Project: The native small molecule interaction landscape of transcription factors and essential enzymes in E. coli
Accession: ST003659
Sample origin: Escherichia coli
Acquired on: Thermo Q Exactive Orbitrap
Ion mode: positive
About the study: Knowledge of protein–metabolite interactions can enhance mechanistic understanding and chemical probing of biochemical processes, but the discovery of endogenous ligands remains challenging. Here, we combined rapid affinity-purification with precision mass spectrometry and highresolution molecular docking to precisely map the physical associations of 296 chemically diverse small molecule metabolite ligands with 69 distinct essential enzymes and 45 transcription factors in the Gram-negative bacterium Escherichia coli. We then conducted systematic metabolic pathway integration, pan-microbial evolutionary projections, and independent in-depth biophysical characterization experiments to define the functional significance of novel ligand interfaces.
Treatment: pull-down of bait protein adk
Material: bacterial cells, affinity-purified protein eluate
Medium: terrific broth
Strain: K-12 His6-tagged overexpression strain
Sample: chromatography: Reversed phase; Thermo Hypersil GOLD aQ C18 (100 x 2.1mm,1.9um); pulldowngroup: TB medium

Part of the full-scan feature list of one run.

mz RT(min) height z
166.086 8.94 3.7e5 -
405.277 9.00 3.2e5 -
118.225 9.02 3.2e5 -
118.089 9.06 2.0e6 -
544.503 9.06 2.9e5 -
235.140 9.08 1.4e6 -
118.158 9.08 1.2e6 -
235.336 9.08 8.7e5 -
487.405 9.08 2.6e5 -
502.413 9.12 2.7e5 -
518.406 9.14 2.1e5 -
117.986 9.16 3.9e5 -
118.157 9.17 2.1e6 -
235.145 9.17 7.7e5 -
235.621 9.17 2.8e5 -
278.252 9.17 2.7e5 -
118.259 9.19 3.2e5 -
269.185 9.25 4.7e5 -
118.151 9.25 3.5e5 -
118.164 9.29 2.0e5 -
156.078 9.33 2.3e6 -
140.104 9.33 2.0e6 -
208.132 9.33 2.0e5 -
172.132 9.35 2.0e5 -
249.253 9.41 2.9e5 -
518.406 9.43 2.0e5 -
120.132 9.44 2.0e5 -
235.143 9.48 1.4e6 -
278.251 9.48 3.1e5 -
487.391 9.52 2.8e5 -
118.020 9.52 2.8e5 -
121.130 9.54 2.0e5 -
235.330 9.56 1.1e6 -
118.225 9.58 2.9e5 -
118.088 9.60 1.9e6 -
235.143 9.69 1.0e6 -
128.143 9.69 3.0e5 -
313.320 9.71 9.8e5 -
194.117 9.71 3.0e5 -
487.404 9.71 2.4e5 -
120.132 9.71 1.9e5 -
471.410 9.79 3.9e5 -
502.411 9.79 1.9e5 -
118.088 9.81 1.7e6 -
249.253 9.83 2.5e5 -
121.130 9.83 2.2e5 -
156.078 9.85 2.1e6 -
140.104 9.85 1.7e6 -
118.155 9.85 1.5e6 -
816.523 9.93 3.1e5 -
800.528 9.93 2.9e5 -
